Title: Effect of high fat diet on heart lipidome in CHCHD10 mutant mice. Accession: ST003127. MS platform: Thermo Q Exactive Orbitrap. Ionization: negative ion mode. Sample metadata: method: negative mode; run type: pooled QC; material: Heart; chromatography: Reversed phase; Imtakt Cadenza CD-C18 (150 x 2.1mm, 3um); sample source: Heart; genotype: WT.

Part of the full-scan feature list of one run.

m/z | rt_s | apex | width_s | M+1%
553.3250 | 378 | 1.4e5 | 5 | -
1078.6667 | 378 | 1.2e5 | 7 | 79
473.2815 | 378 | 1.0e5 | 7 | -
1169.7686 | 378 | 9.8e4 | 4 | -
1094.7378 | 379 | 9.3e5 | 6 | 50
592.3618 | 379 | 7.0e5 | 7 | 36
593.3033 | 379 | 6.6e5 | 9 | 28
1087.6933 | 379 | 6.5e5 | 7 | 51
1162.7247 | 379 | 2.7e5 | 5 | 57
484.3311 | 379 | 2.6e5 | 8 | -
650.3069 | 379 | 2.5e5 | 9 | -
696.3038 | 379 | 2.0e5 | 8 | -
1006.6847 | 379 | 1.9e5 | 6 | 60
651.3241 | 379 | 1.6e5 | 8 | -
640.3703 | 379 | 1.3e5 | 3 | -
281.2481 | 379 | 1.0e5 | 5 | -
771.3358 | 379 | 8.8e4 | 4 | -
583.3359 | 380 | 9.2e5 | 9 | 30
548.3009 | 380 | 3.6e5 | 8 | 41
558.3134 | 380 | 2.5e5 | 6 | 21
702.3209 | 380 | 2.3e5 | 10 | 42
1155.6808 | 380 | 1.7e5 | 6 | 63
463.2829 | 380 | 1.4e5 | 7 | -
658.3670 | 380 | 1.4e5 | 4 | -
721.3205 | 380 | 1.3e5 | 8 | -
599.2976 | 380 | 1.3e5 | 7 | -
1084.7076 | 380 | 1.3e5 | 4 | -
1112.7291 | 380 | 8.4e4 | 4 | -
556.3179 | 380 | 7.7e5 | 8 | -
521.2825 | 380 | 2.9e5 | 6 | 31
714.2763 | 380 | 1.5e5 | 7 | -
707.4252 | 380 | 1.3e5 | 7 | -
999.6405 | 380 | 9.8e4 | 5 | -
612.3302 | 380 | 8.4e4 | 7 | -
770.3073 | 380 | 8.0e4 | 6 | -
618.3178 | 381 | 5.1e5 | 8 | -
680.3231 | 381 | 2.7e5 | 8 | 49
712.2751 | 381 | 1.4e5 | 5 | -
686.3041 | 381 | 1.2e5 | 9 | -
718.2940 | 381 | 1.0e5 | 7 | -
631.3483 | 381 | 1.0e5 | 7 | -
980.6702 | 382 | 5.0e5 | 5 | 50
764.2910 | 382 | 1.5e5 | 4 | -
645.2875 | 382 | 1.2e5 | 6 | -
519.2660 | 382 | 1.2e5 | 4 | -
309.1706 | 382 | 1.1e5 | 5 | -
711.2681 | 382 | 1.1e5 | 3 | -
1104.6848 | 382 | 1.0e5 | 4 | -
947.6102 | 383 | 3.4e5 | 8 | 54
231.9315 | 383 | 3.1e5 | 37 | -
1041.6131 | 383 | 2.3e5 | 5 | 41
582.2361 | 383 | 2.0e5 | 7 | -
593.2064 | 383 | 1.3e5 | 7 | -
713.3510 | 383 | 1.2e5 | 5 | -
639.3641 | 383 | 9.5e4 | 5 | -
537.2563 | 383 | 4.7e5 | 8 | 25
665.3602 | 383 | 3.9e5 | 8 | 43
550.2555 | 383 | 2.9e5 | 7 | 36
600.3230 | 383 | 1.1e5 | 7 | -
650.2229 | 383 | 8.5e4 | 7 | -
905.5636 | 384 | 4.8e5 | 6 | 45
552.2031 | 384 | 3.4e5 | 7 | 39
588.2531 | 384 | 3.2e5 | 7 | 27
927.5456 | 384 | 2.4e5 | 5 | 68
536.2386 | 384 | 1.8e5 | 7 | -
510.2367 | 384 | 1.7e5 | 6 | -
1048.6569 | 384 | 1.0e5 | 4 | -
255.2321 | 384 | 1.0e5 | 8 | -
572.2371 | 385 | 1.4e5 | 7 | 27
553.2294 | 385 | 8.6e4 | 5 | -
1015.5982 | 385 | 8.5e4 | 7 | -
604.2271 | 385 | 1.0e5 | 5 | -
687.3063 | 385 | 8.5e4 | 9 | -
656.2403 | 386 | 8.6e4 | 5 | -
295.2276 | 387 | 7.2e5 | 6 | 23
960.6047 | 388 | 1.6e5 | 6 | 47
319.2276 | 388 | 1.3e5 | 6 | -
938.6232 | 389 | 2.7e5 | 6 | 60
637.2865 | 389 | 1.2e5 | 7 | -
689.2998 | 389 | 9.3e4 | 8 | -
393.2411 | 390 | 2.9e5 | 10 | -
582.3413 | 390 | 1.4e5 | 6 | -
1013.7294 | 390 | 1.0e5 | 6 | -
630.2616 | 390 | 8.5e4 | 3 | -
993.6643 | 391 | 3.8e5 | 5 | 57
1006.6856 | 391 | 3.3e5 | 6 | 43
615.2955 | 391 | 2.4e5 | 8 | 39
574.3162 | 391 | 2.2e5 | 5 | -
543.2959 | 391 | 2.1e5 | 6 | -
489.2766 | 391 | 1.6e5 | 4 | -
931.5797 | 391 | 1.4e5 | 7 | 71
531.3466 | 391 | 1.4e5 | 6 | -
626.2654 | 391 | 1.3e5 | 7 | -
340.2029 | 391 | 1.2e5 | 12 | -
671.3033 | 391 | 9.6e4 | 5 | -
288.2917 | 391 | 8.6e4 | 5 | -
1061.6512 | 391 | 8.5e4 | 3 | -
1009.6378 | 391 | 7.9e4 | 3 | -
447.0917 | 391 | 8.2e5 | 6 | 25
585.2626 | 391 | 5.6e5 | 7 | 35
570.3160 | 391 | 5.6e5 | 7 | 34
401.0861 | 391 | 5.2e5 | 7 | 22
583.3146 | 391 | 4.9e5 | 6 | 20
621.3116 | 391 | 3.6e5 | 8 | 25
605.2966 | 391 | 2.3e5 | 7 | 22
329.0467 | 391 | 2.0e5 | 8 | -
584.3579 | 391 | 1.6e5 | 6 | -
999.6413 | 391 | 1.5e5 | 7 | 66
970.6761 | 391 | 1.5e5 | 5 | -
671.3494 | 391 | 9.0e4 | 6 | -
439.2732 | 391 | 8.8e4 | 3 | -
1472.9605 | 391 | 8.8e4 | 4 | 99
1450.9830 | 391 | 8.6e4 | 3 | -
568.2613 | 391 | 8.4e4 | 4 | -
345.2432 | 392 | 1.1e5 | 4 | -
963.6321 | 392 | 1.0e5 | 6 | -
633.2680 | 392 | 9.3e4 | 5 | -
506.2885 | 392 | 8.5e4 | 5 | -
1071.5982 | 392 | 8.0e4 | 5 | -
257.1141 | 392 | 7.9e4 | 19 | -
986.6202 | 392 | 5.5e5 | 6 | 64
592.3615 | 392 | 5.1e5 | 9 | 43
569.2972 | 392 | 1.9e5 | 7 | -
672.4218 | 392 | 8.3e4 | 7 | -
578.2186 | 393 | 4.9e5 | 8 | 43
614.2686 | 393 | 4.2e5 | 9 | -
619.2217 | 393 | 1.3e5 | 7 | 58
1166.9901 | 393 | 1.2e5 | 12 | -
1054.6084 | 393 | 1.1e5 | 5 | -
1002.5944 | 393 | 1.1e5 | 6 | 46
604.2381 | 393 | 9.1e4 | 6 | -
483.3244 | 393 | 8.3e4 | 5 | -
957.5927 | 393 | 8.0e5 | 6 | 46
576.2713 | 393 | 3.6e5 | 8 | -
979.5769 | 393 | 3.2e5 | 7 | 46
608.2520 | 393 | 2.2e5 | 10 | -
536.2523 | 393 | 1.8e5 | 8 | -
281.2479 | 393 | 1.2e5 | 5 | -
631.2606 | 393 | 9.3e4 | 7 | -
563.2721 | 394 | 5.1e5 | 9 | 26
562.2542 | 394 | 2.3e5 | 9 | -
504.3092 | 394 | 1.4e5 | 6 | -
465.3180 | 394 | 1.4e5 | 6 | -
297.1527 | 394 | 1.2e5 | 9 | -
552.3187 | 394 | 1.1e5 | 8 | -
630.2415 | 394 | 1.0e5 | 3 | -
579.2445 | 394 | 8.7e4 | 5 | -
1078.6167 | 395 | 2.5e5 | 6 | -
615.2715 | 395 | 1.4e5 | 7 | -
331.1030 | 395 | 8.9e4 | 3 | -
957.6378 | 395 | 2.7e5 | 4 | 53
1107.6471 | 395 | 2.4e5 | 6 | 56
697.3559 | 395 | 2.1e5 | 9 | -
598.2523 | 395 | 1.8e5 | 9 | -
577.2734 | 395 | 1.2e5 | 4 | -
676.2380 | 395 | 1.0e5 | 10 | -
555.3499 | 395 | 9.4e4 | 8 | -
660.2593 | 395 | 9.0e4 | 5 | -
1085.6645 | 396 | 1.9e5 | 5 | 54
683.2809 | 396 | 1.6e5 | 10 | -
594.3434 | 396 | 1.3e5 | 4 | 57
1094.6517 | 396 | 1.3e5 | 6 | -
1168.5896 | 396 | 1.0e5 | 4 | -
233.0663 | 396 | 9.6e4 | 3 | -
312.1719 | 396 | 8.2e4 | 3 | -
697.2877 | 396 | 8.2e4 | 6 | -
592.3238 | 396 | 3.4e5 | 8 | -
1199.6472 | 396 | 3.3e5 | 5 | 53
464.3146 | 396 | 3.2e5 | 7 | -
1100.6035 | 396 | 3.2e5 | 6 | 64
699.2443 | 396 | 2.2e5 | 6 | 35
645.3348 | 396 | 1.6e5 | 8 | -
1078.6611 | 396 | 1.5e5 | 4 | 58
1079.6219 | 396 | 1.5e5 | 5 | -
289.0563 | 396 | 9.1e4 | 4 | -
419.2562 | 396 | 8.4e4 | 2 | -
514.3064 | 397 | 1.6e5 | 7 | -
1221.6283 | 397 | 1.4e5 | 5 | 83
437.2459 | 397 | 1.1e5 | 6 | -
1116.5756 | 397 | 8.4e4 | 5 | -
576.3068 | 397 | 1.1e5 | 8 | -
736.2984 | 397 | 8.6e4 | 7 | -
580.3615 | 398 | 1.2e5 | 9 | -
593.3269 | 398 | 1.1e5 | 7 | -
751.2681 | 398 | 9.2e4 | 6 | -
797.2669 | 398 | 1.1e5 | 4 | -
698.2370 | 398 | 1.1e5 | 8 | -
758.4224 | 398 | 9.8e4 | 5 | -
684.2985 | 398 | 3.2e5 | 8 | 39
695.4281 | 398 | 2.2e5 | 6 | 51
719.2788 | 398 | 1.8e5 | 7 | -
657.2792 | 399 | 1.6e5 | 8 | -
729.2784 | 399 | 1.5e5 | 9 | -
735.2952 | 399 | 2.5e5 | 9 | -
660.3111 | 399 | 8.9e4 | 6 | -
803.2822 | 400 | 9.6e4 | 6 | -
595.3190 | 401 | 3.6e5 | 9 | 32
511.3038 | 401 | 1.2e5 | 6 | -
698.2866 | 401 | 7.5e5 | 7 | -
795.2740 | 401 | 3.2e5 | 7 | 52
557.3627 | 401 | 1.2e5 | 7 | 36
459.2940 | 402 | 2.3e5 | 21 | -
681.2964 | 402 | 3.2e5 | 7 | 30
671.2676 | 402 | 1.8e5 | 7 | 42
699.2902 | 403 | 2.5e5 | 8 | -
537.3198 | 404 | 8.1e4 | 6 | -
550.3515 | 405 | 6.1e5 | 7 | 34
526.3515 | 406 | 9.4e5 | 7 | 28
504.3096 | 406 | 2.4e5 | 12 | 28
548.3016 | 407 | 2.0e5 | 8 | 32
689.3225 | 407 | 9.1e4 | 7 | -
521.2827 | 407 | 8.4e4 | 7 | 41
571.3365 | 408 | 9.9e4 | 7 | -
593.3404 | 409 | 8.1e4 | 9 | -
620.3583 | 411 | 1.9e5 | 9 | 35
588.2324 | 413 | 1.0e5 | 7 | -
521.2612 | 414 | 5.3e5 | 8 | -
552.3671 | 414 | 5.2e5 | 7 | 28
520.2448 | 414 | 1.7e5 | 7 | -
873.5742 | 414 | 3.6e5 | 5 | 46
572.2582 | 414 | 3.5e5 | 8 | -
536.2083 | 414 | 2.3e5 | 8 | -
556.2424 | 414 | 1.7e5 | 7 | 28
580.3619 | 414 | 1.6e5 | 7 | -
640.2461 | 414 | 1.1e5 | 8 | -
970.5768 | 414 | 1.0e5 | 5 | 48
534.2608 | 415 | 2.5e5 | 7 | 24
579.2916 | 415 | 2.4e5 | 7 | 27
566.2410 | 415 | 2.1e5 | 7 | -
494.2420 | 415 | 1.9e5 | 8 | 31
596.2827 | 415 | 1.1e5 | 7 | 29
948.5946 | 415 | 9.0e4 | 6 | 65
895.5563 | 415 | 2.1e5 | 6 | 56
522.2645 | 415 | 1.2e5 | 8 | 23
589.2504 | 415 | 1.0e5 | 8 | -
611.2289 | 415 | 8.1e4 | 4 | 20
694.4300 | 415 | 1.5e5 | 8 | -
573.2620 | 415 | 9.0e4 | 7 | 26
537.2119 | 415 | 8.4e4 | 6 | -
634.2285 | 416 | 1.1e5 | 8 | -
436.2522 | 416 | 8.8e4 | 8 | 26
283.2642 | 420 | 8.9e4 | 8 | 25
647.3504 | 420 | 2.1e5 | 9 | 35
547.2983 | 421 | 1.0e5 | 7 | -
574.3169 | 421 | 2.6e5 | 8 | -
671.3044 | 423 | 8.6e4 | 8 | -
466.2937 | 423 | 7.4e5 | 7 | 24
592.2576 | 424 | 1.2e5 | 7 | 25
575.3202 | 424 | 8.4e4 | 10 | -
560.2767 | 424 | 1.6e5 | 7 | -
599.2804 | 424 | 8.1e4 | 8 | -
530.2864 | 424 | 8.1e5 | 7 | 24
547.2774 | 424 | 2.8e5 | 8 | 32
438.3003 | 424 | 1.2e5 | 6 | 35
947.5877 | 424 | 8.7e4 | 5 | 61
562.2243 | 425 | 1.3e5 | 9 | 37
582.2587 | 425 | 1.3e5 | 7 | -
520.2582 | 425 | 1.1e5 | 7 | -
925.6060 | 425 | 1.1e5 | 6 | 50
546.2606 | 425 | 1.0e5 | 7 | -
598.2740 | 425 | 2.0e5 | 9 | -
309.2800 | 425 | 1.3e5 | 8 | 22
498.3801 | 425 | 1.1e5 | 7 | -
492.3099 | 428 | 9.5e4 | 9 | 34
437.2573 | 429 | 1.4e5 | 7 | 24
271.2281 | 430 | 4.7e5 | 7 | 18
636.3502 | 430 | 2.8e5 | 8 | 33
585.3525 | 431 | 1.6e5 | 8 | 33
558.3338 | 431 | 1.0e5 | 8 | 29
704.3375 | 431 | 8.8e4 | 8 | -
464.3160 | 433 | 1.3e5 | 6 | 24
550.3173 | 434 | 3.1e5 | 7 | -
523.2981 | 434 | 1.4e5 | 7 | -
647.3051 | 434 | 9.6e4 | 7 | 46
551.3206 | 434 | 9.1e4 | 7 | 19
487.3216 | 435 | 9.0e4 | 7 | -
533.3270 | 435 | 9.0e4 | 7 | -
594.3785 | 436 | 2.5e5 | 8 | 36
371.2918 | 439 | 1.3e5 | 8 | 26
626.3486 | 440 | 1.7e5 | 11 | 36
694.3069 | 445 | 1.1e5 | 6 | -
750.3271 | 445 | 9.6e4 | 4 | -
756.3070 | 445 | 8.6e4 | 4 | -
576.3322 | 446 | 2.7e5 | 6 | 27
450.2991 | 446 | 1.6e5 | 6 | -
511.3043 | 446 | 1.3e5 | 8 | -
684.3438 | 446 | 9.7e4 | 5 | -
594.3418 | 446 | 9.0e4 | 5 | -
777.4277 | 446 | 8.2e4 | 4 | -
549.3128 | 447 | 1.9e5 | 8 | -
365.2304 | 447 | 1.8e5 | 7 | -
1205.7010 | 447 | 1.5e5 | 7 | 71
1065.9934 | 447 | 1.3e5 | 7 | -
1566.9604 | 447 | 1.1e5 | 6 | -
1143.6951 | 448 | 4.4e5 | 9 | 53
638.3543 | 448 | 4.1e5 | 12 | -
587.3565 | 448 | 2.5e5 | 4 | -
721.3263 | 448 | 1.7e5 | 6 | -
608.3562 | 448 | 8.4e4 | 7 | -
1082.6993 | 449 | 2.8e5 | 10 | 75
612.3877 | 449 | 2.0e5 | 8 | -
568.0031 | 449 | 1.9e5 | 5 | 32
513.3366 | 449 | 1.9e5 | 6 | -
283.2638 | 449 | 1.7e5 | 8 | -
738.2743 | 449 | 1.5e5 | 6 | -
666.3992 | 449 | 9.9e4 | 10 | -
1175.6852 | 449 | 3.0e5 | 8 | 105
568.0100 | 449 | 1.7e5 | 10 | -
647.3733 | 449 | 9.0e4 | 6 | -
586.3553 | 450 | 7.9e5 | 13 | -
716.2918 | 450 | 2.8e5 | 13 | -
568.3243 | 450 | 5.4e5 | 9 | -
568.3021 | 450 | 2.7e5 | 9 | -
683.3435 | 450 | 2.4e5 | 13 | -
1003.6722 | 450 | 2.3e5 | 8 | -
1108.7151 | 451 | 6.5e5 | 10 | 72
1081.6967 | 451 | 5.4e5 | 9 | -
1227.7000 | 451 | 4.1e5 | 10 | 63
612.3512 | 451 | 3.0e5 | 9 | -
766.3069 | 451 | 2.6e5 | 15 | -
627.3254 | 451 | 2.0e5 | 5 | -
714.2911 | 451 | 1.9e5 | 7 | -
704.3366 | 451 | 8.3e5 | 15 | -
709.4404 | 451 | 4.6e5 | 12 | 36
1211.6791 | 451 | 1.7e5 | 7 | -
568.7142 | 451 | 1.7e5 | 8 | -
1084.6977 | 451 | 1.4e5 | 4 | -
560.3288 | 452 | 7.8e5 | 10 | 28
652.3232 | 452 | 6.2e5 | 13 | -
698.3194 | 452 | 6.0e5 | 13 | -
682.3392 | 452 | 5.4e5 | 13 | -
713.2843 | 452 | 2.2e5 | 12 | -
572.3724 | 452 | 1.6e5 | 4 | -
1289.6664 | 452 | 1.4e5 | 3 | -
684.3419 | 452 | 8.1e4 | 6 | -
720.3100 | 452 | 2.9e5 | 7 | -
1221.6787 | 452 | 2.3e5 | 3 | 76
781.2712 | 452 | 1.4e5 | 2 | -
1145.7003 | 452 | 9.6e4 | 10 | -
705.3403 | 452 | 2.8e5 | 8 | -
1149.6823 | 452 | 2.1e5 | 7 | 52
750.3277 | 452 | 1.7e5 | 8 | -
568.7251 | 452 | 1.4e5 | 10 | -
1004.6745 | 452 | 1.4e5 | 8 | -
755.2960 | 452 | 1.3e5 | 9 | -
718.2880 | 452 | 1.2e5 | 5 | -
777.4276 | 453 | 1.1e5 | 7 | -
717.2943 | 453 | 1.1e5 | 9 | -
289.0564 | 453 | 1.0e5 | 3 | -
1233.6547 | 453 | 1.0e5 | 3 | -
1117.7404 | 453 | 1.0e5 | 2 | -
621.3354 | 453 | 7.0e5 | 11 | 31
626.3199 | 453 | 3.8e5 | 15 | -
271.2278 | 453 | 3.1e5 | 10 | -
699.3236 | 453 | 2.1e5 | 13 | -
1177.6999 | 453 | 1.7e5 | 9 | -
721.3275 | 453 | 1.6e5 | 7 | -
756.3070 | 453 | 1.0e5 | 9 | -
613.3539 | 453 | 9.5e4 | 8 | -
688.3201 | 453 | 3.7e5 | 15 | 38
642.2953 | 453 | 9.3e4 | 6 | -
736.2772 | 453 | 9.0e4 | 6 | -
668.2864 | 453 | 8.6e4 | 6 | -
653.3411 | 454 | 4.6e5 | 15 | 27
506.3243 | 454 | 2.2e5 | 6 | -
628.3167 | 454 | 1.5e5 | 6 | -
1466.9711 | 454 | 1.4e5 | 14 | -
767.3125 | 454 | 1.2e5 | 16 | -
566.3467 | 454 | 8.5e4 | 7 | -
772.3236 | 455 | 2.3e5 | 8 | -
1566.9624 | 455 | 9.5e4 | 13 | -
643.3110 | 455 | 9.4e4 | 7 | -
751.3291 | 455 | 8.8e4 | 4 | -
294.1788 | 455 | 8.1e4 | 3 | -
694.3075 | 455 | 1.3e5 | 8 | -
834.2949 | 455 | 1.0e5 | 7 | -
782.2791 | 455 | 9.5e4 | 7 | -
611.3675 | 455 | 8.9e4 | 7 | -
647.3497 | 456 | 6.4e5 | 9 | 35
513.0634 | 458 | 3.9e5 | 7 | -
329.0469 | 458 | 8.2e4 | 9 | -
451.3027 | 458 | 8.3e4 | 7 | -
603.1138 | 458 | 5.2e5 | 7 | 34
387.0347 | 458 | 1.0e5 | 7 | -
595.0824 | 458 | 9.8e4 | 6 | 46
620.1040 | 459 | 5.2e5 | 8 | 35
514.0648 | 459 | 1.1e5 | 8 | -
593.0847 | 459 | 2.0e5 | 7 | -
564.3310 | 459 | 1.3e5 | 15 | 30
450.2990 | 460 | 3.4e5 | 9 | -
671.1009 | 460 | 9.6e4 | 6 | -
605.1113 | 460 | 8.0e4 | 8 | -
323.2590 | 463 | 1.5e5 | 8 | 30
602.3481 | 463 | 1.4e5 | 7 | 30
618.2899 | 465 | 9.6e4 | 10 | -
685.2744 | 465 | 8.7e4 | 6 | -
1071.6603 | 466 | 1.4e5 | 6 | 53
656.1903 | 466 | 8.6e4 | 9 | -
1003.6729 | 467 | 6.3e5 | 10 | 58
564.2692 | 467 | 5.3e5 | 11 | -
